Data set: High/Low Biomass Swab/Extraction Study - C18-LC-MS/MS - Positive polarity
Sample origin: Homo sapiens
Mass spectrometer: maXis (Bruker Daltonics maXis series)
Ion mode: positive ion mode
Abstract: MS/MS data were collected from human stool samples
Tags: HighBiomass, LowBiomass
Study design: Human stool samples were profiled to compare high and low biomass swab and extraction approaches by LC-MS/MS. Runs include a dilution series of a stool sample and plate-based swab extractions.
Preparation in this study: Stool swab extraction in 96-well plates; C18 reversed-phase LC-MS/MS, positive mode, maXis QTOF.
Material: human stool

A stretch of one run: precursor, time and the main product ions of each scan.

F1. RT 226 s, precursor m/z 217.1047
- 217.106|1.00
- 195.047|0.37
- 179.952|0.14
- 173.969|0.17
- 170.045|0.18
- 169.051|0.16
- 123.081|0.15
- 115.985|0.13
- 107.041|0.14
- 105.035|0.16

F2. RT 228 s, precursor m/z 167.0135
- 163.028|0.48
- 162.007|0.51
- 150.066|0.69
- 144.004|0.53
- 126.974|0.56
- 125.987|1.00
- 125.023|0.64
- 124.087|0.50
- 97.994|0.57
- 84.961|0.71

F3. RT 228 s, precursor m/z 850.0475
- 850.039|0.46
- 830.396|0.36
- 809.011|0.56
- 807.994|1.00
- 713.930|0.44
- 661.177|0.35
- 605.898|0.36
- 542.219|0.35
- 342.922|0.36
- 321.940|0.38

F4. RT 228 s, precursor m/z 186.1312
- 186.132|0.46
- 181.126|0.51
- 176.031|0.14
- 164.994|0.15
- 164.117|0.25
- 163.114|1.00
- 145.108|0.56
- 127.095|0.22
- 102.970|0.17
- 89.043|0.17

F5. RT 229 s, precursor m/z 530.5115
- 519.004|0.53
- 511.045|0.59
- 499.516|0.64
- 470.011|0.61
- 456.001|1.00
- 387.007|0.92
- 365.817|0.63
- 202.998|0.53
- 163.003|0.51
- 120.080|0.61

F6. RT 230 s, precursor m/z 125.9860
- 125.985|0.46
- 124.052|0.58
- 99.087|0.31
- 97.988|0.33
- 84.961|1.00

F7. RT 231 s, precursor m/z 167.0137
- 162.007|1.00
- 155.043|0.55
- 149.959|0.52
- 145.023|0.72
- 143.005|0.54
- 125.987|0.98
- 116.968|0.55
- 115.038|0.56
- 105.035|0.60
- 84.963|0.81

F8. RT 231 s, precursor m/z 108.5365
- 106.031|0.84
- 97.028|0.59
- 79.018|1.00
- 77.000|0.54

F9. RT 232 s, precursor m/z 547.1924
- 544.606|0.26
- 524.505|0.27
- 519.498|0.27
- 478.110|0.27
- 388.949|0.27
- 337.104|1.00
- 304.000|0.31
- 287.049|0.25
- 233.087|0.38
- 180.224|0.33

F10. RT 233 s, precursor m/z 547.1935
- 527.490|0.66
- 526.989|0.52
- 519.001|0.57
- 507.977|0.34
- 348.987|0.32
- 339.422|0.39
- 338.113|0.75
- 337.102|1.00
- 234.084|0.39
- 115.959|0.50

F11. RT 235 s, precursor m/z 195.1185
- 183.059|0.78
- 177.101|0.74
- 171.964|0.54
- 152.092|0.53
- 141.996|0.53
- 139.896|0.46
- 137.058|0.51
- 136.077|1.00
- 133.083|0.70
- 92.007|0.54

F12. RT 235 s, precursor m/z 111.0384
- 106.033|0.40
- 99.034|0.10
- 99.012|0.58
- 97.992|0.23
- 97.027|1.00
- 93.043|0.22
- 90.010|0.47
- 88.024|0.72
- 87.005|0.61
- 79.021|0.27

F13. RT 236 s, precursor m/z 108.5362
- 106.033|1.00
- 101.053|0.23
- 98.985|0.64
- 96.011|0.83
- 95.101|0.18
- 87.008|0.77

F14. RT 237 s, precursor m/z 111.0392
- 99.016|0.54
- 97.026|0.69
- 96.009|0.64
- 88.021|0.64
- 87.006|0.54
- 81.961|0.50
- 79.020|1.00

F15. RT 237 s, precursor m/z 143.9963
- 134.053|0.37
- 126.090|0.36
- 125.989|0.43
- 125.099|0.32
- 124.977|0.36
- 122.018|0.34
- 116.006|0.32
- 105.034|0.41
- 84.959|1.00
- 82.026|0.37

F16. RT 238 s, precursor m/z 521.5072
- 518.725|0.44
- 509.995|0.46
- 507.500|1.00
- 498.480|0.44
- 462.028|0.47
- 340.823|0.43
- 286.948|0.45
- 179.020|0.56
- 164.106|0.42
- 161.132|0.45

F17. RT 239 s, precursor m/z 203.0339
- 201.102|0.58
- 178.999|0.46
- 162.011|0.51
- 161.060|0.62
- 150.029|0.48
- 145.995|0.59
- 143.996|1.00
- 137.995|0.51
- 128.074|0.49
- 127.095|0.56

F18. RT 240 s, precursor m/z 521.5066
- 507.492|0.56
- 501.135|0.46
- 498.495|1.00
- 454.927|0.45
- 362.713|0.58
- 325.112|0.53
- 320.974|0.45
- 271.098|0.41
- 270.951|0.48
- 262.854|0.44

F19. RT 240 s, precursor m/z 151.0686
- 140.055|0.29
- 128.027|0.27
- 127.007|0.24
- 123.081|0.24
- 119.047|0.26
- 110.011|0.27
- 108.089|0.28
- 107.087|1.00
- 106.033|0.26
- 91.056|0.33

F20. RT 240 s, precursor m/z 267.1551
- 267.155|1.00
- 244.021|0.42
- 207.115|0.53
- 182.009|0.45
- 172.097|0.38
- 159.923|0.55
- 159.090|0.39
- 141.107|0.42
- 138.978|0.38
- 105.032|0.39

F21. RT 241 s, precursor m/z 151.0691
- 149.049|0.94
- 146.031|0.63
- 144.983|1.00
- 133.003|0.69
- 131.975|0.57
- 128.021|0.82
- 110.008|0.82
- 107.082|0.69
- 104.008|0.82
- 91.054|0.68

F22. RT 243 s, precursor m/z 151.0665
- 137.053|0.45
- 132.001|0.34
- 128.049|0.96
- 122.045|0.37
- 118.969|0.36
- 116.972|0.53
- 111.967|0.56
- 110.009|1.00
- 97.990|0.34
- 82.015|0.38

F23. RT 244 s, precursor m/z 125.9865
- 116.026|0.07
- 115.021|0.27
- 104.026|0.33
- 102.972|0.33
- 99.000|0.06
- 84.960|1.00

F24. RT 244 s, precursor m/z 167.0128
- 163.026|0.45
- 154.969|0.34
- 146.019|0.34
- 145.016|0.66
- 143.041|0.44
- 139.985|0.34
- 121.972|0.34
- 121.058|0.40
- 105.032|0.37
- 84.960|1.00

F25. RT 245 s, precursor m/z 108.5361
- 97.994|0.95
- 96.010|0.48
- 87.006|0.65
- 86.005|0.68
- 77.998|1.00

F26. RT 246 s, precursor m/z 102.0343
- 100.026|0.07
- 99.020|0.05
- 97.028|0.40
- 97.009|0.10
- 93.982|0.04
- 88.098|0.03
- 88.022|1.00
- 88.002|0.08
- 82.946|0.07
- 79.018|0.78

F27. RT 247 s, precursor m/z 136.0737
- 136.072|1.00
- 126.996|0.42
- 124.056|0.48
- 100.989|0.24

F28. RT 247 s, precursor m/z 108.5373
- 106.033|0.46
- 98.512|1.00
- 97.516|0.91
- 97.450|0.16
- 97.028|0.15
- 91.236|0.07
- 89.507|0.50
- 88.511|0.69

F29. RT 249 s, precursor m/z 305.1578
- 305.159|1.00
- 303.141|0.24
- 294.074|0.24
- 291.089|0.23
- 285.935|0.24
- 245.038|0.21
- 238.077|0.21
- 212.898|0.21
- 182.070|0.28
- 94.065|0.23

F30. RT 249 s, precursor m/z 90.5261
- 88.107|0.03
- 88.024|1.00
- 87.004|0.08
- 80.012|0.09
- 79.085|0.02
- 79.017|0.29

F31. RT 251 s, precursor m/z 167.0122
- 162.012|0.32
- 147.969|0.36
- 125.984|0.72
- 125.037|0.39
- 124.086|0.62
- 108.949|0.32
- 105.049|0.60
- 105.037|0.32
- 102.964|0.37
- 84.958|1.00

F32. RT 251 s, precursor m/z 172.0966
- 172.097|0.92
- 150.012|0.48
- 143.997|0.51
- 139.055|0.46
- 132.001|1.00
- 116.968|0.46
- 114.091|0.52
- 109.959|0.72
- 88.014|0.46
- 87.047|0.49

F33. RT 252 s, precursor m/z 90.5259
- 88.023|1.00
- 88.006|0.24
- 79.111|0.04
- 79.088|0.17
- 79.019|0.61
- 78.981|0.25
- 74.972|0.20

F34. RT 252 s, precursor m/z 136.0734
- 136.073|1.00
- 126.040|0.28
- 116.036|0.22
- 112.026|0.52
- 109.103|0.15

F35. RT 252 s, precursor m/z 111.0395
- 109.037|0.44
- 100.034|0.49
- 99.011|0.48
- 97.027|0.50
- 93.034|0.35
- 90.006|0.38
- 88.022|0.80
- 87.003|0.44
- 79.019|1.00
- 75.872|0.52

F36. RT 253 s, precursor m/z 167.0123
- 163.029|0.63
- 162.008|0.66
- 142.988|0.63
- 137.058|0.57
- 125.985|0.78
- 124.084|0.95
- 121.104|0.56
- 121.034|0.56
- 105.033|0.89
- 84.959|1.00

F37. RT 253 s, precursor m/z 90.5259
- 89.026|0.23
- 89.005|0.23
- 88.024|1.00
- 80.034|0.29
- 79.017|0.57

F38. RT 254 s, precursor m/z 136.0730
- 136.074|1.00
- 124.049|0.26
- 114.089|0.22
- 113.036|0.13
- 107.049|0.20
- 98.975|0.13
- 95.080|0.17

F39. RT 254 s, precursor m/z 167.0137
- 155.001|0.47
- 149.069|0.52
- 144.966|0.49
- 144.070|0.48
- 143.998|0.86
- 130.044|0.44
- 126.086|0.46
- 125.079|0.50
- 124.091|1.00
- 84.962|0.43

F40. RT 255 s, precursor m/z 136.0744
- 136.075|1.00
- 133.051|0.14
- 126.044|0.21
- 107.057|0.13
- 91.056|0.22
- 89.063|0.15

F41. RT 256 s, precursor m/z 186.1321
- 167.975|0.51
- 163.074|0.71
- 162.008|0.75
- 145.102|0.54
- 145.016|0.53
- 143.996|1.00
- 143.919|0.58
- 127.989|0.55
- 84.957|0.49
- 83.088|0.54

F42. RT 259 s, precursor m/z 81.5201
- 79.518|0.64
- 79.140|0.19
- 79.019|1.00

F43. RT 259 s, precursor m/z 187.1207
- 187.121|1.00
- 175.048|0.31
- 163.940|0.25
- 163.119|0.40
- 145.108|0.24
- 142.976|0.20
- 141.128|0.22
- 129.976|0.21
- 125.101|0.22
- 114.970|0.18

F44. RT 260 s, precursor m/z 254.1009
- 239.062|0.45
- 232.081|0.46
- 216.156|0.39
- 211.008|0.44
- 184.012|0.38
- 172.096|1.00
- 134.968|0.45
- 123.112|0.44
- 119.080|0.39
- 90.976|0.56

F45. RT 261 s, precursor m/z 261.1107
- 259.112|0.74
- 217.081|0.82
- 208.141|0.71
- 196.945|0.69
- 196.892|0.66
- 188.020|0.70
- 170.105|0.67
- 144.000|0.66
- 99.046|0.95
- 87.047|1.00

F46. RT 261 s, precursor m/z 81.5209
- 79.018|1.00

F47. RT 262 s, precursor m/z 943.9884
- 943.988|1.00
- 936.731|0.58
- 837.090|0.39
- 692.457|0.43
- 681.851|0.43
- 662.936|0.44
- 579.673|0.46
- 453.940|0.40
- 442.517|0.40
- 399.024|0.38

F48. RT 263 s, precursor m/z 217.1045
- 217.106|1.00
- 215.050|0.20
- 196.007|0.23
- 195.059|0.20
- 193.999|0.20
- 191.080|0.20
- 190.965|0.28
- 174.989|0.20
- 170.014|0.25
- 134.973|0.20

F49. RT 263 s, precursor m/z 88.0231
- 88.021|1.00
- 85.145|0.04

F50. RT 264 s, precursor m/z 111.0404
- 99.008|0.37
- 88.023|1.00
- 87.943|0.30
- 87.921|0.53
- 87.004|0.47
- 79.018|0.35

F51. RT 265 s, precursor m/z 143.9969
- 133.060|0.76
- 125.988|0.45
- 125.026|0.62
- 120.982|0.41
- 102.964|0.51
- 101.950|0.97
- 98.987|0.77
- 84.972|0.60
- 84.957|1.00
- 83.976|0.48

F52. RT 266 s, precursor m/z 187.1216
- 184.963|0.71
- 182.132|0.62
- 174.981|0.61
- 163.112|1.00
- 162.012|0.53
- 146.026|0.91
- 136.052|0.66
- 119.974|0.71
- 107.086|0.50
- 105.032|0.81

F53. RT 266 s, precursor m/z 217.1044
- 217.105|1.00
- 197.004|0.23
- 195.045|0.24
- 194.975|0.23
- 188.135|0.22
- 172.100|0.22
- 169.996|0.21
- 125.988|0.23
- 105.030|0.27
- 97.996|0.25

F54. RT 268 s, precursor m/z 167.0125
- 143.995|0.59
- 126.994|0.59
- 125.987|0.80
- 124.087|0.85
- 105.035|1.00
- 104.012|0.54
- 103.973|0.56
- 102.970|0.92
- 100.999|0.51
- 84.960|0.82

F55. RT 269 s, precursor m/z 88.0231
- 88.022|1.00
- 77.998|0.40

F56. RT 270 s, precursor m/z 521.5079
- 518.996|0.40
- 518.018|0.44
- 507.490|0.59
- 498.995|0.57
- 498.498|1.00
- 293.008|0.34
- 231.025|0.36
- 196.990|0.34
- 131.004|0.34
- 120.080|0.33

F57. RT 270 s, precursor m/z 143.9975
- 143.998|0.40
- 141.062|0.48
- 136.918|0.47
- 122.018|0.64
- 121.964|0.52
- 117.959|0.38
- 116.968|0.42
- 103.952|0.45
- 102.968|0.49
- 84.959|1.00

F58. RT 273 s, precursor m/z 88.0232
- 88.026|1.00

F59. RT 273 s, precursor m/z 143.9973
- 143.995|0.81
- 125.987|0.51
- 122.016|0.71
- 121.964|0.89
- 116.004|1.00
- 106.131|0.77
- 104.008|0.84
- 102.968|0.58
- 85.967|0.69
- 84.958|0.67

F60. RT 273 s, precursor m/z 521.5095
- 507.496|0.63
- 504.291|0.48
- 502.400|0.50
- 498.481|1.00
- 431.428|0.53
- 416.122|0.56
- 411.060|0.48
- 180.999|0.44
- 164.912|0.45
- 83.073|0.60

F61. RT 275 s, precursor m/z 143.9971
- 143.995|0.42
- 130.021|0.50
- 127.973|0.50
- 125.032|0.16
- 122.016|0.39
- 117.000|0.26
- 114.091|0.05
- 97.994|0.47
- 84.961|1.00
- 84.078|0.35

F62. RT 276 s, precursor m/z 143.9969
- 143.999|0.37
- 141.958|0.44
- 133.076|0.44
- 125.990|1.00
- 125.021|0.34
- 122.018|0.43
- 121.965|0.63
- 107.072|0.51
- 103.093|0.47
- 84.961|0.39

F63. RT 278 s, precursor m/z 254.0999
- 211.968|0.36
- 208.092|0.32
- 190.040|0.40
- 173.097|0.31
- 172.096|1.00
- 170.985|0.29
- 152.963|0.35
- 116.994|0.29
- 97.988|0.31
- 87.046|0.30

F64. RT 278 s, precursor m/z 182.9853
- 166.071|0.34
- 160.987|0.43
- 159.970|0.61
- 143.993|0.43
- 141.958|1.00
- 140.046|0.34
- 129.075|0.41
- 101.954|0.43
- 97.973|0.52
- 83.008|0.37

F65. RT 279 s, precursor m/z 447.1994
- 416.256|0.66
- 405.476|0.64
- 390.060|0.62
- 337.109|0.62
- 313.210|0.55
- 203.069|0.59
- 153.022|0.68
- 141.090|0.58
- 133.064|1.00
- 129.066|0.62

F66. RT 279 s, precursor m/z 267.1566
- 267.155|1.00
- 196.076|0.38
- 186.109|0.65
- 181.058|0.46
- 177.912|0.47
- 172.097|0.78
- 155.975|0.46
- 137.137|0.40
- 136.934|0.36
- 97.103|0.40

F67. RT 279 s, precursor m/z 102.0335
- 100.133|0.04
- 100.034|0.09
- 97.028|0.11
- 90.961|0.04
- 90.872|0.03
- 88.022|1.00
- 84.961|0.11
- 82.020|0.11
- 79.017|0.20
- 78.996|0.10

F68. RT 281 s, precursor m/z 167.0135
- 165.042|0.40
- 163.028|0.62
- 152.035|0.33
- 148.160|0.37
- 144.000|0.59
- 137.032|0.31
- 125.988|0.31
- 124.088|0.74
- 108.964|0.29
- 84.959|1.00

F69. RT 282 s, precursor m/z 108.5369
- 106.535|0.20
- 106.500|0.44
- 98.510|1.00
- 97.526|0.51
- 97.026|0.56
- 96.012|0.55
- 89.505|0.07
- 87.005|0.56

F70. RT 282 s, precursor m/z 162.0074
- 162.006|1.00
- 151.070|0.32
- 143.998|0.85
- 139.987|0.41
- 125.970|0.34
- 121.970|0.79
- 109.971|0.35
- 105.037|0.56
- 102.972|0.37
- 97.988|0.49

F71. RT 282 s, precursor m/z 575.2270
- 440.086|0.60
- 392.395|0.77
- 368.877|0.59
- 366.138|0.58
- 365.110|0.65
- 340.419|0.70
- 337.102|1.00
- 262.119|0.65
- 261.148|0.56
- 149.057|0.55

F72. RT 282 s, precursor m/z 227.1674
- 211.091|0.35
- 201.035|0.36
- 163.943|0.35
- 160.988|0.43
- 143.997|0.33
- 127.081|0.35
- 114.094|1.00
- 113.062|0.37
- 99.044|0.33
- 82.063|0.31

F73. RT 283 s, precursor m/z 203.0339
- 178.993|0.45
- 172.086|0.45
- 163.000|0.46
- 162.011|0.62
- 161.014|0.37
- 143.998|1.00
- 142.976|0.41
- 114.093|0.39
- 85.104|0.45
- 84.958|0.37

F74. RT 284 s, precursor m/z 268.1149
- 268.116|0.72
- 249.145|0.48
- 247.197|0.53
- 233.169|0.55
- 229.218|0.44
- 216.965|0.51
- 188.143|0.55
- 186.114|1.00
- 172.100|0.81
- 166.979|0.73

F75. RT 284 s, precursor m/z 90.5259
- 88.923|0.06
- 88.023|0.91
- 86.998|0.08
- 79.017|1.00

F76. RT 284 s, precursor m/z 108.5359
- 90.946|0.89
- 88.020|0.65
- 87.006|1.00

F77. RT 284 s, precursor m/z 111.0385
- 109.025|0.27
- 99.017|1.00
- 97.031|0.81
- 96.008|0.35
- 88.023|0.78
- 87.008|0.45
- 83.090|0.31
- 80.007|0.22
- 79.016|0.18

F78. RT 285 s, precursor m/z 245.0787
- 245.078|0.96
- 226.987|0.67
- 226.191|0.57
- 216.973|0.49
- 203.061|0.51
- 188.056|0.44
- 186.112|1.00
- 145.000|0.43
- 100.042|0.49
- 84.959|0.50

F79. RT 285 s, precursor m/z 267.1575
- 267.157|1.00
- 249.155|0.32
- 243.004|0.24
- 204.915|0.24
- 186.110|0.31
- 152.033|0.29
- 137.134|0.29
- 121.104|0.39
- 97.069|0.22
- 85.067|0.32

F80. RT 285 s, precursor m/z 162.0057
- 160.079|1.00
- 148.020|0.89
- 145.103|0.69
- 143.074|0.81
- 143.000|0.79
- 135.084|0.75
- 112.121|0.83
- 99.988|0.78
- 90.029|0.86
- 84.959|0.69

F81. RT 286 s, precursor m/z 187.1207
- 187.124|1.00
- 181.125|0.42
- 170.017|0.39
- 165.981|0.45
- 147.993|0.41
- 145.119|0.40
- 145.000|0.40
- 107.082|0.42
- 105.034|0.40
- 101.061|0.40

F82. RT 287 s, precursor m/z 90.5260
- 88.044|0.03
- 88.023|1.00
- 87.967|0.07
- 87.006|0.10
- 79.018|0.69

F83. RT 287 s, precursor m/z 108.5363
- 106.035|1.00
- 97.029|0.96
- 90.952|0.50
- 86.026|0.63

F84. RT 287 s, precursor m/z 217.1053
- 217.104|1.00
- 195.006|0.26
- 177.041|0.26
- 172.097|0.25
- 146.960|0.23
- 133.963|0.23
- 129.978|0.30
- 122.890|0.22
- 120.115|0.22
- 105.035|0.24

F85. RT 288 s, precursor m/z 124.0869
- 124.086|1.00
- 79.014|0.23

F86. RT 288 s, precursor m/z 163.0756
- 163.073|0.80
- 152.075|0.55
- 141.093|0.48
- 139.977|1.00
- 131.029|0.48
- 129.059|0.62
- 128.020|0.65
- 126.003|0.56
- 123.009|0.49
- 82.031|0.72

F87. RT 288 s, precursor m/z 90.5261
- 89.026|0.20
- 88.090|0.05
- 88.022|1.00
- 79.101|0.09
- 79.017|0.84
- 78.951|0.20

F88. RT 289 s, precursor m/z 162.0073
- 152.953|0.36
- 150.039|0.60
- 144.004|0.38
- 139.981|0.75
- 138.065|0.41
- 129.064|0.48
- 119.082|0.29
- 102.050|0.49
- 101.946|0.38
- 84.958|1.00

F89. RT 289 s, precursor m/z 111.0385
- 100.016|1.00
- 100.002|0.31
- 99.016|0.83
- 98.045|0.56
- 97.029|0.99
- 96.999|0.65
- 96.007|0.65
- 88.025|0.76
- 87.004|0.73
- 79.020|0.83

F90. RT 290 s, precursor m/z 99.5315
- 97.028|1.00
- 88.021|0.32
- 87.006|0.27
- 82.026|0.28
- 79.016|0.28
- 77.971|0.32

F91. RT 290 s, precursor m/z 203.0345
- 200.058|0.39
- 193.092|0.45
- 167.108|0.32
- 162.007|0.33
- 149.018|0.43
- 144.987|0.37
- 143.996|1.00
- 130.089|0.32
- 105.030|0.34
- 84.960|0.40

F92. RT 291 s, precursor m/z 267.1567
- 267.160|1.00
- 256.090|0.32
- 252.065|0.29
- 249.104|0.26
- 244.108|0.30
- 232.951|0.36
- 202.110|0.27
- 198.948|0.25
- 186.111|0.47
- 186.011|0.35

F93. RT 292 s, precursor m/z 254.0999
- 239.152|0.24
- 234.942|0.15
- 229.074|0.18
- 222.086|0.16
- 173.104|0.17
- 172.096|1.00
- 135.966|0.20
- 134.966|0.18
- 122.009|0.19
- 111.083|0.18

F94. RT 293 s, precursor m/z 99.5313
- 97.026|0.57
- 90.008|0.89
- 88.023|1.00

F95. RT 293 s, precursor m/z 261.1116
- 261.114|1.00
- 238.921|0.16
- 238.026|0.14
- 222.049|0.14
- 202.107|0.12
- 162.011|0.12
- 148.051|0.12
- 129.826|0.12
- 117.056|0.15
- 101.950|0.11

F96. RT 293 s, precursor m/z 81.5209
- 79.338|0.07
- 79.018|1.00
- 77.917|0.07

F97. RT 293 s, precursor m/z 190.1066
- 190.103|0.58
- 187.125|0.51
- 184.123|0.48
- 178.106|0.44
- 172.089|0.48
- 149.963|0.45
- 145.098|0.47
- 130.087|1.00
- 105.962|0.48
- 87.043|0.54

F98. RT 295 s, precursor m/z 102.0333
- 100.031|0.06
- 99.026|0.06
- 97.029|0.16
- 91.027|0.08
- 88.023|1.00
- 87.113|0.05
- 86.046|0.06
- 84.959|0.14
- 84.013|0.05
- 79.017|0.62

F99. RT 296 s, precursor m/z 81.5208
- 79.019|1.00

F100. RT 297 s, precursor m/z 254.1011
- 254.098|0.66
- 247.059|0.44
- 213.084|0.35
- 207.053|0.36
- 195.103|0.30
- 172.095|1.00
- 155.004|0.33
- 151.095|0.31
- 134.964|0.32
- 77.991|0.39
